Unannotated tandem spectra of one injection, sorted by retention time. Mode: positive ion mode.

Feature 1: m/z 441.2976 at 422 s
VS [over 60%]	441.2962
M [5 to 25%]	315.1559
W [up to 5%]	88.1123 109.1015 119.0857 149.1327 176.2170 235.7534 333.0373 429.6681

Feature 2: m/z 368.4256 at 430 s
VS [over 60%]	368.4251
W [up to 5%]	60.0815

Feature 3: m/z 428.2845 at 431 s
VS [over 60%]	428.2843
W [up to 5%]	309.2804 311.2923 325.3300 372.2225

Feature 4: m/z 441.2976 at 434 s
VS [over 60%]	441.2964
M [5 to 25%]	315.1549
W [up to 5%]	88.1126 95.0857 115.9601 119.0856 223.2223 328.6634 367.3641

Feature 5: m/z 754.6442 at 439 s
VS [over 60%]	754.6436
M [5 to 25%]	457.3777 473.3718
W [up to 5%]	58.0561 512.6934 626.5607 632.8943 675.9650

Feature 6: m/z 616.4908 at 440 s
VS [over 60%]	616.4922
S [25 to 60%]	334.2350
M [5 to 25%]	89.0602 194.1144 234.1454
W [up to 5%]	71.0862 133.0858 220.1316 234.1222 292.2814 316.2263 318.2418 336.2474 385.8008

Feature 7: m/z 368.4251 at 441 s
VS [over 60%]	368.4251
W [up to 5%]	60.0814

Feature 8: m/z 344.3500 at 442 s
VS [over 60%]	344.3501
W [up to 5%]	216.5779 240.2323 241.2354

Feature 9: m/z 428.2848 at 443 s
VS [over 60%]	428.2849
W [up to 5%]	217.7375 325.3294 372.2205

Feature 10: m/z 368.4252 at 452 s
VS [over 60%]	368.4250
W [up to 5%]	60.0814

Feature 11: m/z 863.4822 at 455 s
VS [over 60%]	863.4805
S [25 to 60%]	509.2053
M [5 to 25%]	124.9380 142.9483 198.9746 215.7636 461.2054 479.2155 527.2152
W [up to 5%]	89.0600 176.9925 373.2130 535.2432

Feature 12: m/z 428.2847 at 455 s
VS [over 60%]	428.2848
W [up to 5%]	60.9837 325.3282 372.2219

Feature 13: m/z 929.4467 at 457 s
VS [over 60%]	167.0855
M [5 to 25%]	929.4462
W [up to 5%]	152.0618 165.0695 169.0382 632.4834

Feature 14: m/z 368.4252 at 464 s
VS [over 60%]	368.4251
W [up to 5%]	60.0815

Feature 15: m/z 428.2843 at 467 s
VS [over 60%]	428.2843
W [up to 5%]	60.9824 325.3295 372.2227

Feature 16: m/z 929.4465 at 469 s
VS [over 60%]	167.0856
M [5 to 25%]	929.4471
W [up to 5%]	152.0621 165.0704 248.2540 302.2036

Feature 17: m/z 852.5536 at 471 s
VS [over 60%]	184.0736
M [5 to 25%]	86.0971
W [up to 5%]	60.0816 125.0007

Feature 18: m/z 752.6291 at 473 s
VS [over 60%]	184.0736 752.6290
S [25 to 60%]	471.3563
M [5 to 25%]	86.0972 457.3767
W [up to 5%]	57.0705 59.0499 60.0814 100.1127 102.1285 125.0003 170.1183 176.8204 227.2010 252.1969 310.6951 318.2432 382.9296

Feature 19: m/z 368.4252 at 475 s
VS [over 60%]	368.4250
W [up to 5%]	60.0813

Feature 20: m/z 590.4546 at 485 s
VS [over 60%]	590.4633
S [25 to 60%]	60.9854
M [5 to 25%]	60.9825 76.9955 89.0604 133.0866 171.2189 322.9688 439.9495

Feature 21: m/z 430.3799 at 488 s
VS [over 60%]	165.0911 430.3806
S [25 to 60%]	164.0832
M [5 to 25%]	166.0949 185.1539 205.1223 311.2946
W [up to 5%]	57.0706 60.9850 71.0859 81.0702 149.0959 163.1113 164.1149 170.8367 177.0907 191.1064 192.1108 219.0352 255.8642 387.3253

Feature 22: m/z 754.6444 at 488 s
VS [over 60%]	184.0735 754.6429
M [5 to 25%]	185.0774 457.3773 473.3720
W [up to 5%]	60.0041 86.0970 125.0006 186.0768 194.1158 210.1099 308.0295 463.2229 583.5228

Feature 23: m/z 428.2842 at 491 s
VS [over 60%]	428.2843
W [up to 5%]	215.7179 325.3315 372.2208

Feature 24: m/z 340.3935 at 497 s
VS [over 60%]	340.3945
W [up to 5%]	55.0550 57.0341 57.0705 60.0813 60.9856 69.0703 71.0860 81.0704 83.0859 88.0760 95.0858 96.0893 97.1016 109.1012 121.1018 135.1168 302.1602

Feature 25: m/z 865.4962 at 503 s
VS [over 60%]	865.4967
S [25 to 60%]	509.2047
M [5 to 25%]	124.9379 142.9485 198.9737 463.2202 481.2313 527.2144
W [up to 5%]	60.9850 71.0865 89.0596 93.0278 176.9929 184.0738 302.2047 339.2924 373.2122 537.2523 583.2388 627.0959 758.0867

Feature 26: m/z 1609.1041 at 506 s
VS [over 60%]	184.0733
M [5 to 25%]	185.0769
W [up to 5%]	125.0000 198.0891 643.4731 804.5558 805.5586

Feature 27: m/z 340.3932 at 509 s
VS [over 60%]	340.3947
W [up to 5%]	57.0343 57.0705 60.0813 60.9852 67.0550 69.0705 71.0863 81.0705 83.0861 84.0896 88.0761 95.0860 96.0893 97.1018 109.1015 121.1021 302.2092

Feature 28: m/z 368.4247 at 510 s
VS [over 60%]	368.4250
W [up to 5%]	60.0813

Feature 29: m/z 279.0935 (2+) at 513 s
VS [over 60%]	279.0933
M [5 to 25%]	219.0569
W [up to 5%]	81.0705 95.0858 109.1010 149.0233 201.0468

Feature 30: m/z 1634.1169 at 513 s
VS [over 60%]	184.0733
W [up to 5%]	125.0000 185.0766 198.0892 780.5553 854.5704

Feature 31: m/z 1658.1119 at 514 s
VS [over 60%]	184.0734
M [5 to 25%]	125.0001
W [up to 5%]	146.9816 198.0891 619.4711 620.4727 693.4841 694.4897 695.4866 744.4612 803.5463 804.5516 818.4692 854.5705 877.5508

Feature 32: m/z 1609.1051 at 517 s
VS [over 60%]	184.0737
M [5 to 25%]	185.0772
W [up to 5%]	125.0002 198.0892 804.5546 805.5578

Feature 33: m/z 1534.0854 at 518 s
VS [over 60%]	184.0734
W [up to 5%]	124.9998 146.9819 198.0892 643.4702 712.6376 754.5394 780.5566

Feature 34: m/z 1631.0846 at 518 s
VS [over 60%]	643.4699 644.4730
S [25 to 60%]	146.9818 767.4622 768.4654 826.5354 827.5391
M [5 to 25%]	184.0733 198.0890 621.4878 622.4911
W [up to 5%]	121.1012 131.0853 135.1168 302.1647 439.2208 476.3095 513.2379 550.3278 619.4716 802.5394 828.5512

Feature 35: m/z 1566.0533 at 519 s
VS [over 60%]	184.0734
M [5 to 25%]	804.5530
W [up to 5%]	125.0003 146.9817 302.2150 597.4855 619.4702 620.4694 621.4836 643.4668 644.4720 711.5775 743.4539 744.4661 767.4576 786.5636 802.5361 803.5337 826.5361

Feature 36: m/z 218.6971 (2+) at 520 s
VS [over 60%]	60.9850 121.1019 159.0214 159.1155
S [25 to 60%]	53.3000 53.6189 67.1387 91.0807 116.0631 149.7269 149.8235

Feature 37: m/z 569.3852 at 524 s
VS [over 60%]	569.3837
W [up to 5%]	60.9894 184.0726 302.2087 441.9408

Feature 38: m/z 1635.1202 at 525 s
VS [over 60%]	184.0734
M [5 to 25%]	125.0000 185.0768
W [up to 5%]	198.0887 804.5540 805.5577 830.5656 831.5767

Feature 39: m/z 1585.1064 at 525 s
VS [over 60%]	184.0734
M [5 to 25%]	185.0769
W [up to 5%]	125.0001 198.0885 804.5520 805.5596

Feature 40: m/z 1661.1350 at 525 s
VS [over 60%]	184.0734
W [up to 5%]	125.0001 185.0771 198.0894 216.6518 830.5693 831.5741

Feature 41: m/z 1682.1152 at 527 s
VS [over 60%]	669.4853
S [25 to 60%]	793.4778 852.5514
M [5 to 25%]	146.9818 184.0735 647.5034
W [up to 5%]	119.0862 131.0859 198.0886 302.2049 465.2355 513.2391 670.4889

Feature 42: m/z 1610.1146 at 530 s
VS [over 60%]	184.0733
W [up to 5%]	125.0000 198.0889 780.5532 830.5667

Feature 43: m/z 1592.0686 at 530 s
VS [over 60%]	184.0734
M [5 to 25%]	125.0000 830.5696
W [up to 5%]	146.9816 214.8589 669.4833 670.4868

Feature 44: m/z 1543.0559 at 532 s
VS [over 60%]	184.0733
M [5 to 25%]	185.0768
W [up to 5%]	124.9999 780.5522 781.5524

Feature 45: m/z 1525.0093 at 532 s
VS [over 60%]	621.4877 622.4910
M [5 to 25%]	105.0701 117.0702 121.1013 135.1169 184.0736 311.2578
W [up to 5%]	107.0856 109.1014 119.0855 123.1169 129.0697 131.0856 133.1015 137.1321 145.1011 147.1166 149.1328 159.1163 237.2210 354.2788

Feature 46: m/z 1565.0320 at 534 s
VS [over 60%]	184.0734 619.4696
S [25 to 60%]	146.9818 620.4733 743.4623 744.4653 802.5360 803.5391
M [5 to 25%]	125.0000 185.0768 186.0777 311.2589 597.4883
W [up to 5%]	198.0892 312.2613 476.3134 489.2378 526.3315 598.4911 621.4759 781.5588 783.5632

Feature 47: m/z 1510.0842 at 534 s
VS [over 60%]	184.0734
W [up to 5%]	125.0000 198.0892 730.5374 780.5544

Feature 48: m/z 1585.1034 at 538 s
VS [over 60%]	184.0736
M [5 to 25%]	185.0771
W [up to 5%]	125.0002 198.0895 780.5548 781.5554 804.5531 805.5575

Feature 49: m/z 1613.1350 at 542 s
VS [over 60%]	184.0734
M [5 to 25%]	185.0770
W [up to 5%]	125.0000 198.0895 806.5702 807.5732

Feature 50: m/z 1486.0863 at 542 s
VS [over 60%]	184.0734
W [up to 5%]	125.0001 198.0890 214.8012 730.5367 756.5524

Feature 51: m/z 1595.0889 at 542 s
VS [over 60%]	184.0735
M [5 to 25%]	185.0774
W [up to 5%]	125.0000 302.1594 806.5747 807.5753

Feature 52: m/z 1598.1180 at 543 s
VS [over 60%]	184.0734
W [up to 5%]	125.0000 198.0887 502.3309 526.3301 792.5547 806.5685

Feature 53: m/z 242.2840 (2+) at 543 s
VS [over 60%]	242.2843
W [up to 5%]	142.1591 184.2069 186.2217

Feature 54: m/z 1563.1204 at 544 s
VS [over 60%]	184.0737
M [5 to 25%]	185.0773
W [up to 5%]	125.0003 198.0896 756.5555 757.5582 806.5717 807.5752

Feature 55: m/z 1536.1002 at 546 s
VS [over 60%]	184.0734
W [up to 5%]	125.0002 198.0896 756.5504 780.5530

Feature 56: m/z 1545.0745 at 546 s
VS [over 60%]	184.0734
M [5 to 25%]	185.0769
W [up to 5%]	125.0002 806.5747 807.5695

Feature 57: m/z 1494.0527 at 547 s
VS [over 60%]	184.0734
M [5 to 25%]	756.5535
W [up to 5%]	125.0001

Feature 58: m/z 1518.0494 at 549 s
VS [over 60%]	184.0733
M [5 to 25%]	780.5526
W [up to 5%]	125.0001 146.9815 595.4738 596.4756 720.4641 756.5549 779.5402

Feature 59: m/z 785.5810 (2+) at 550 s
VS [over 60%]	184.0734
S [25 to 60%]	185.0770
M [5 to 25%]	86.0971 186.0778
W [up to 5%]	60.0814 87.1002 104.1073 120.9662 125.0001 187.0817 644.4749

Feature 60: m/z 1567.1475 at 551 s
VS [over 60%]	184.0734
M [5 to 25%]	185.0769 186.0778
W [up to 5%]	125.0001 146.9818 198.0891 502.3294 782.5687 783.5748 784.5763 785.5803

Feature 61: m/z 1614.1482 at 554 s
VS [over 60%]	184.0734
W [up to 5%]	125.0001 198.0893 782.5695 832.5847

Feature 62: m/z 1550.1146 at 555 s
VS [over 60%]	184.0733
W [up to 5%]	125.0001 185.0770 198.0890 768.5516 782.5691

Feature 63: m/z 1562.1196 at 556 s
VS [over 60%]	184.0734
W [up to 5%]	125.0000 146.9818 198.0888 780.5535 782.5663 806.5644

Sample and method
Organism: Mus musculus
Acquired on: Thermo Q Exactive HF-X Orbitrap
Material: liver
Extract: water/methanol/MTBE liquid-liquid partition
Method: reversed phase C18 lipidomics, positive/negative switching
Strain: C57BL/6J
Genotype: p53 K316P mutant
Sample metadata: experimental factor(s): p53 K316P m/m
Project: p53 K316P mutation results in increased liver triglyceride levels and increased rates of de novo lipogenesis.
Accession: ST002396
